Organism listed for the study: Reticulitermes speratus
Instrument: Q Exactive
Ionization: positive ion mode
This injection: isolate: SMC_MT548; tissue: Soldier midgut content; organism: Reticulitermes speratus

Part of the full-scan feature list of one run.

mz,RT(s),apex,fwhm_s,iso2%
862.6098,2495,9.3e4,15,-
304.2666,2495,7.9e4,52,-
884.5912,2495,3.7e4,11,-
631.5095,2495,3.4e4,10,-
680.6193,2495,2.8e4,10,-
868.6169,2495,2.5e4,15,-
729.5434,2497,9.5e4,8,-
616.5339,2497,6.3e4,9,-
608.5124,2497,3.9e4,8,-
713.5696,2497,2.9e4,9,-
581.4939,2497,2.4e4,14,-
607.5088,2499,6.1e4,16,-
687.5534,2499,5.8e4,13,-
629.4910,2501,3.0e4,15,-
696.5934,2501,3.0e4,7,-
304.2627,2503,5.0e4,21,-
821.7067,2503,2.7e4,37,-
457.2716,2503,2.4e4,59,-
794.3257,2504,2.4e4,21,-
808.7027,2506,2.6e4,34,-
335.2219,2507,2.8e4,18,-
387.0278,2507,2.3e4,41,-
824.6970,2509,3.9e4,10,-
647.5600,2510,3.6e4,10,-
642.6037,2512,8.6e4,12,-
663.5329,2512,6.2e4,12,-
850.7140,2514,5.3e4,14,-
647.5371,2514,4.8e4,7,-
304.2970,2514,2.4e4,28,-
812.6536,2516,6.0e4,11,-
626.6087,2516,4.6e4,9,-
304.2299,2517,7.8e4,73,-
252.8823,2517,4.3e4,313,-
673.5742,2517,2.4e4,7,-
668.6192,2519,9.2e4,10,-
689.5483,2519,6.7e4,10,-
862.7502,2519,6.1e4,13,-
346.3593,2519,2.9e4,17,-
696.6139,2521,3.0e4,13,-
433.2142,2523,2.4e4,110,-
411.2509,2523,2.3e4,59,-
343.1640,2525,2.3e4,132,-
304.2666,2526,6.8e4,37,-
834.7185,2528,3.1e4,21,-
890.7801,2529,5.7e4,10,-
838.6689,2531,3.3e4,10,-
834.2400,2531,2.7e4,90,-
839.6721,2533,2.9e4,12,-
684.6139,2535,3.1e4,17,-
672.6077,2535,2.9e4,9,-
669.4650,2535,2.7e4,10,-
687.5330,2536,3.3e4,10,-
304.1917,2536,3.2e4,88,-
631.5086,2536,3.2e4,6,-
666.6040,2538,9.5e4,10,-
688.6393,2538,6.4e4,8,-
716.6709,2538,4.3e4,7,-
304.2247,2538,2.8e4,15,-
277.9099,2538,2.8e4,21,-
608.5123,2540,3.4e4,13,-
888.7662,2542,1.1e5,12,-
645.4645,2542,3.7e4,15,-
304.2338,2543,5.7e4,49,-
607.5087,2543,5.3e4,13,-
916.7937,2543,2.9e4,18,-
876.7650,2543,2.6e4,16,-
595.5088,2543,2.4e4,18,-
914.7823,2544,6.1e4,12,-
780.6719,2546,5.3e4,10,-
737.5517,2546,3.4e4,8,-
935.7106,2546,2.6e4,10,-
699.5960,2548,1.1e5,10,-
732.6178,2551,6.3e4,12,-
753.5473,2551,3.5e4,7,-
798.6607,2551,2.4e4,7,-
760.6459,2553,2.5e4,15,-
892.7981,2555,6.5e4,12,-
913.7230,2555,3.7e4,29,-
310.8407,2557,2.5e4,114,-
796.7033,2560,4.8e4,17,-
740.4646,2560,2.4e4,108,-
710.6301,2561,5.9e4,10,-
533.8425,2561,2.9e4,56,-
359.9935,2561,2.6e4,133,-
812.6561,2566,4.3e4,7,-
262.0689,2566,2.5e4,112,-
736.6460,2568,6.9e4,15,-
757.5751,2568,2.7e4,25,-
338.8423,2568,2.6e4,170,-
1128.3173,2570,1.1e5,9,-
652.6248,2570,4.7e4,10,-
806.6871,2570,4.5e4,17,-
822.7192,2570,2.7e4,18,-
832.7033,2571,6.1e4,16,-
895.7363,2571,5.4e4,10,-
864.7655,2571,3.4e4,15,-
304.1976,2571,2.7e4,18,-
996.3312,2573,9.7e4,7,29
995.3328,2573,8.6e4,8,-
994.3319,2573,7.7e4,8,-
323.9572,2573,2.3e4,37,-
678.6395,2575,3.2e4,12,-
304.2717,2578,3.1e4,17,-
812.6762,2578,2.5e4,10,-
304.2666,2580,7.6e4,88,-
659.4800,2580,2.4e4,16,-
281.2474,2580,2.3e4,114,-
621.5242,2583,4.2e4,14,-
327.9042,2585,4.0e4,404,-
265.1321,2587,8.0e4,798,-
423.7768,2587,3.0e4,67,-
724.6451,2587,2.5e4,12,-
671.4805,2589,9.7e4,11,-
655.5063,2589,5.0e4,9,-
304.2338,2589,4.8e4,11,-
247.1046,2589,2.4e4,101,-
650.5510,2591,8.2e4,11,-
940.7965,2591,3.5e4,9,-
266.1984,2591,2.3e4,174,-
762.6612,2592,5.5e4,9,-
243.1954,2592,2.3e4,19,-
647.4806,2594,8.6e4,17,14
911.7106,2594,6.6e4,12,-
688.6393,2594,4.8e4,9,-
632.5100,2594,3.2e4,17,-
812.6549,2596,7.9e4,12,-
895.7367,2596,2.6e4,9,-
921.7521,2598,3.4e4,14,-
937.7269,2600,1.0e5,12,41
631.5064,2600,7.4e4,18,-
367.3360,2600,4.4e4,23,-
612.5929,2600,2.9e4,10,-
892.7235,2600,2.3e4,13,-
904.7981,2601,4.3e4,16,-
893.7983,2603,3.7e4,14,-
918.8091,2604,8.0e4,18,-
774.6618,2604,6.4e4,9,-
304.3013,2604,2.8e4,24,-
550.2178,2608,2.8e4,92,-
555.8546,2610,2.9e4,22,-
800.6772,2611,8.8e4,10,23
821.6063,2611,4.4e4,6,-
868.7243,2612,4.8e4,15,-
1202.3366,2614,8.2e4,10,-
889.6529,2614,2.8e4,15,-
836.6250,2614,2.7e4,10,-
431.2380,2614,2.5e4,87,-
350.0602,2614,2.3e4,111,-
712.6447,2616,3.9e4,17,-
835.6210,2616,3.0e4,8,-
815.6958,2616,2.4e4,10,-
607.5091,2616,2.3e4,7,-
750.6610,2619,6.1e4,21,-
759.5908,2619,4.8e4,12,-
1068.3513,2619,4.8e4,7,90
338.0089,2619,2.8e4,44,-
832.7035,2621,9.2e4,11,-
829.6324,2621,3.8e4,17,-
771.5901,2621,2.9e4,7,-
418.9759,2621,2.5e4,58,-
252.1235,2621,2.3e4,118,-
903.6636,2623,9.6e4,10,28
738.6612,2623,8.3e4,20,-
887.6883,2625,3.7e4,9,-
287.2378,2625,2.2e4,12,-
673.4960,2627,3.3e4,12,-
664.5665,2627,3.2e4,10,-
685.4958,2627,2.6e4,10,-
834.2403,2627,2.3e4,67,-
776.6768,2628,5.6e4,23,-
647.5400,2628,5.2e4,12,-
635.5405,2628,5.0e4,12,-
304.1968,2628,2.7e4,17,-
920.8261,2628,2.7e4,38,-
797.6054,2628,2.4e4,22,-
858.7189,2629,5.2e4,19,-
725.5849,2631,7.6e4,16,-
868.7239,2631,5.7e4,8,-
788.6763,2631,5.4e4,19,-
645.5224,2631,4.0e4,10,-
889.6528,2631,3.1e4,8,-
855.6473,2633,3.9e4,19,-
661.4960,2633,3.3e4,17,-
649.4958,2633,3.1e4,26,-
623.5401,2635,8.8e4,16,-
611.5403,2635,8.3e4,18,-
785.6065,2635,6.7e4,21,-
304.3038,2635,3.1e4,52,-
915.6698,2635,3.1e4,29,-
814.6929,2636,7.3e4,11,-
835.6212,2636,3.5e4,26,-
363.9674,2636,2.4e4,35,-
916.7976,2638,7.0e4,12,-
894.7401,2638,4.8e4,31,-
626.6093,2638,4.6e4,12,-
937.7265,2638,2.9e4,7,-
802.6927,2640,1.2e5,11,19
295.0035,2640,6.7e4,694,-
823.6223,2640,4.4e4,11,-
304.2717,2640,4.0e4,26,-
726.6611,2640,2.9e4,26,-
884.7350,2642,1.1e5,9,-
942.8130,2642,9.8e4,9,-
822.7186,2642,5.1e4,23,-
732.6660,2642,5.0e4,9,-
226.1802,2642,3.4e4,48,-
673.4953,2642,2.5e4,12,-
882.6660,2642,2.5e4,12,-
652.5665,2642,2.4e4,28,-
846.7195,2644,6.0e4,9,-
752.6769,2644,5.8e4,31,-
786.6082,2646,3.7e4,24,-
773.6059,2646,2.7e4,27,-
753.6797,2649,3.1e4,31,-
687.5711,2649,2.7e4,15,-
633.5218,2649,2.6e4,31,-
288.2170,2649,2.4e4,27,-
756.7024,2651,3.8e4,8,-
920.7556,2651,3.4e4,29,-
369.3514,2651,3.1e4,22,-
310.8407,2651,2.4e4,81,-
304.1901,2652,3.5e4,57,-
251.0003,2652,2.6e4,22,-
1277.3575,2654,5.2e4,10,80
1276.3534,2654,3.4e4,9,-
946.7710,2655,3.8e4,27,-
593.5983,2657,2.6e4,122,-
918.8126,2659,4.2e4,16,-
858.7177,2659,2.6e4,13,-
635.5402,2661,4.0e4,14,-
848.7341,2661,3.7e4,22,-
344.9858,2661,2.3e4,89,-
490.3174,2663,3.8e4,15,-
920.8271,2664,4.1e4,10,-
811.6221,2666,1.1e5,13,23
739.6004,2666,2.7e4,12,-
718.6711,2668,2.3e4,16,-
837.6373,2669,6.8e4,18,-
387.1359,2671,2.4e4,46,-
304.2339,2672,7.6e4,25,-
348.9331,2672,2.6e4,24,-
947.7740,2672,2.6e4,31,-
741.6801,2672,2.5e4,10,-
886.7495,2674,2.8e4,19,-
239.1641,2674,2.5e4,81,-
387.9521,2676,2.4e4,58,-
287.2051,2678,2.4e4,34,-
554.8696,2678,2.4e4,45,-
338.8425,2678,2.4e4,19,-
304.2968,2678,2.3e4,32,-
670.7075,2680,7.9e4,10,-
691.6369,2680,3.8e4,8,-
675.6623,2680,3.6e4,10,-
304.1955,2680,3.1e4,14,-
731.5984,2681,2.5e4,13,-
917.6857,2683,7.1e4,13,-
842.7241,2685,8.8e4,25,-
304.2246,2685,3.4e4,23,-
691.6027,2685,2.8e4,6,-
863.6529,2686,4.6e4,23,-
651.5125,2686,2.5e4,6,-
740.4643,2686,2.4e4,78,-
613.5559,2687,4.6e4,14,-
858.6664,2687,4.0e4,11,-
740.6770,2689,8.5e4,11,-
1352.3729,2689,4.2e4,9,-
761.6065,2689,3.3e4,7,-
236.1726,2689,2.4e4,94,-
799.6220,2691,7.9e4,13,-
771.6480,2691,5.1e4,15,-
783.6482,2691,4.2e4,8,-
881.6633,2691,4.0e4,10,-
790.5901,2691,2.7e4,72,-
857.6644,2693,5.9e4,11,-
640.6240,2693,5.0e4,10,-
856.7393,2693,4.4e4,14,-
916.5701,2693,2.7e4,94,-
883.6803,2695,9.2e4,14,-
907.6792,2695,4.6e4,8,-
809.6636,2695,4.3e4,14,-
916.6886,2695,2.8e4,8,-
917.6864,2697,7.7e4,9,-
304.2628,2697,5.7e4,123,-
241.2161,2697,2.7e4,55,-
894.7557,2699,6.8e4,12,-
797.6635,2699,5.7e4,23,-
927.7282,2699,2.4e4,22,-
815.6422,2701,4.7e4,23,-
681.2537,2701,2.6e4,58,-
812.6115,2703,6.1e4,10,-
943.7016,2705,7.0e4,23,-
304.3032,2705,3.5e4,25,-
304.1867,2705,3.2e4,11,-
304.2968,2705,2.4e4,17,-
830.7245,2706,7.3e4,23,-
863.6919,2706,5.6e4,8,-
446.0069,2706,2.6e4,82,-
754.6925,2709,5.7e4,13,-
775.6220,2709,2.8e4,13,-
868.7395,2711,4.2e4,28,-
874.7501,2711,2.5e4,8,-
250.1187,2711,2.4e4,51,-
823.6796,2712,7.6e4,19,-
953.7425,2712,3.9e4,15,-
785.6637,2712,3.5e4,21,-
423.7767,2712,2.7e4,28,-
850.7499,2712,2.4e4,15,-
267.1592,2712,2.3e4,132,-
969.7167,2714,1.1e5,30,29
814.6416,2714,9.9e4,26,-
910.7718,2714,4.8e4,13,-
888.7651,2714,2.8e4,19,-
654.6403,2716,4.3e4,11,-
851.6535,2716,2.7e4,22,-
283.2630,2716,2.6e4,127,-
476.3066,2716,2.4e4,86,-
241.1414,2720,2.7e4,145,-
828.6569,2723,5.8e4,23,-
880.7408,2723,2.8e4,8,-
1425.3963,2723,2.5e4,11,-
304.3012,2727,3.6e4,21,-
882.7548,2727,2.9e4,15,-
827.6540,2729,1.0e5,21,-
854.6720,2729,6.7e4,33,-
837.6950,2729,3.8e4,21,-
338.0089,2729,2.6e4,135,-
849.6959,2731,7.1e4,15,-
891.6851,2731,6.5e4,21,-
295.1518,2731,3.0e4,23,-
920.7715,2733,3.5e4,15,-
811.6798,2733,2.7e4,44,-
362.0455,2733,2.5e4,105,-
446.2913,2735,3.1e4,17,-
320.2068,2735,2.4e4,74,-
901.7267,2739,3.6e4,14,-
714.4289,2739,3.5e4,29,45
309.8577,2739,2.9e4,130,-
515.1794,2739,2.6e4,90,-
853.6694,2741,1.0e5,21,-
304.2718,2741,2.9e4,15,-
445.0537,2741,2.4e4,35,-
339.3450,2741,2.3e4,77,-
879.6845,2742,8.2e4,16,26
929.7432,2742,6.5e4,10,-
279.1840,2742,2.3e4,82,-
259.0788,2745,5.2e4,488,-
863.7117,2745,2.7e4,14,-
332.9596,2745,2.6e4,29,-
262.0688,2747,2.4e4,46,-
304.1912,2749,4.5e4,42,-
304.3076,2749,3.8e4,42,-
323.9572,2752,2.3e4,153,-
235.2056,2752,2.3e4,59,-
287.2380,2752,2.3e4,17,-
789.6385,2754,3.9e4,13,-
401.2621,2754,2.7e4,19,-
304.1868,2754,2.4e4,40,-
864.7658,2756,6.1e4,10,-
287.0739,2756,5.6e4,188,-
920.7188,2756,4.3e4,6,-
888.7662,2758,4.4e4,10,-
930.7464,2758,4.3e4,11,-
436.3423,2758,2.3e4,65,-
955.7597,2760,6.8e4,10,-
892.6881,2760,5.5e4,15,-
379.2489,2760,3.3e4,65,-
252.1235,2760,2.7e4,86,-
318.1913,2760,2.4e4,107,-
490.3179,2760,2.4e4,48,-
668.6557,2762,4.2e4,10,-
414.2696,2764,5.3e4,415,-
304.3026,2764,3.6e4,48,-
387.1359,2764,2.7e4,57,-
258.2426,2766,2.5e4,108,-
470.8456,2768,2.4e4,15,-
310.8406,2770,2.4e4,40,-
306.8863,2770,2.2e4,65,-
304.2716,2771,3.4e4,40,-
943.7161,2773,7.5e4,12,-
803.6530,2773,4.5e4,17,-
263.0913,2773,2.6e4,61,-
905.7015,2773,2.3e4,29,-
322.8681,2773,2.3e4,116,-
813.6947,2775,9.7e4,11,-
782.7246,2775,8.3e4,25,-
884.7708,2775,7.3e4,13,-
938.8028,2775,3.1e4,10,-
615.4875,2775,2.6e4,48,-
916.5704,2777,2.3e4,32,-
446.1208,2777,2.3e4,42,-
839.7111,2779,1.1e5,19,-
853.7170,2779,5.2e4,17,-
447.3471,2779,2.7e4,27,-
682.6713,2783,3.9e4,9,-
477.2235,2783,3.0e4,108,-
499.2054,2783,2.5e4,47,-
924.7989,2785,8.5e4,21,-
946.7348,2785,2.9e4,10,-
401.2619,2785,2.3e4,17,-
865.7261,2789,7.8e4,12,-
